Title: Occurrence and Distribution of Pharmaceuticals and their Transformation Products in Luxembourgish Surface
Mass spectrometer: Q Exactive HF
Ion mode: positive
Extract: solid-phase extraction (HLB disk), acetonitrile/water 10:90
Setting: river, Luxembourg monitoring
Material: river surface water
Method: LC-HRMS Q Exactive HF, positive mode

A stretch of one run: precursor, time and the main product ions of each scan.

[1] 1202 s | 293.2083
Vs, over 60%: 293.2097. M, 5 to 25%: 57.0701 62.9819 81.0702 95.0857 109.1013 123.1172 135.1171 149.1329 275.1817.

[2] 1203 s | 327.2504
Vs, over 60%: 327.2506. W, up to 5%: 57.0702 62.9819 95.0858 109.1012 255.1573 259.1657 281.2263 309.1841 309.2220.

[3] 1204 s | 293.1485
Vs, over 60%: 293.1493. W, up to 5%: 69.0701 81.0700 95.0857 107.0859 109.1013 121.1012 123.1171 151.1120 209.9914.

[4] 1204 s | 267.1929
Vs, over 60%: 267.1954. M, 5 to 25%: 57.0702 81.0701 95.0857 109.1015 123.1170 147.1170 183.1177 197.1334 211.1488.

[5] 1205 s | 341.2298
Vs, over 60%: 341.2298. W, up to 5%: 62.9818 81.0699 309.1838 323.1999 327.1949.

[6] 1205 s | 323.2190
Vs, over 60%: 323.2198. M, 5 to 25%: 309.1491. W, up to 5%: 62.9819 81.0701 83.0861 95.0858 109.1015 123.1171 147.1172 291.1930.

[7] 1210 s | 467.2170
Vs, over 60%: 467.2177. W, up to 5%: 109.1014 209.2018 355.0927 399.1578 449.2672 449.3031.

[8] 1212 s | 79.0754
Vs, over 60%: 63.9979. S, 25 to 60%: 61.0109. M, 5 to 25%: 62.0187. W, up to 5%: 62.9902.

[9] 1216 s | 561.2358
Vs, over 60%: 561.2369. S, 25 to 60%: 525.3514. W, up to 5%: 155.0681 171.0634 449.1121 524.8450 525.8527.

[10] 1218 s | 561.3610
Vs, over 60%: 525.3515 561.3616. S, 25 to 60%: 525.8533. M, 5 to 25%: 59.0494. W, up to 5%: 89.0595 155.0679 449.1114.

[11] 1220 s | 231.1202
Vs, over 60%: 231.1207. W, up to 5%: 121.1013 157.1010 161.0966 161.1326 171.1172 185.1332 189.1278 213.1272 213.1641.

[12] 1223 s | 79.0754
Vs, over 60%: 63.9979. S, 25 to 60%: 61.0109. M, 5 to 25%: 62.0187. W, up to 5%: 62.9901.
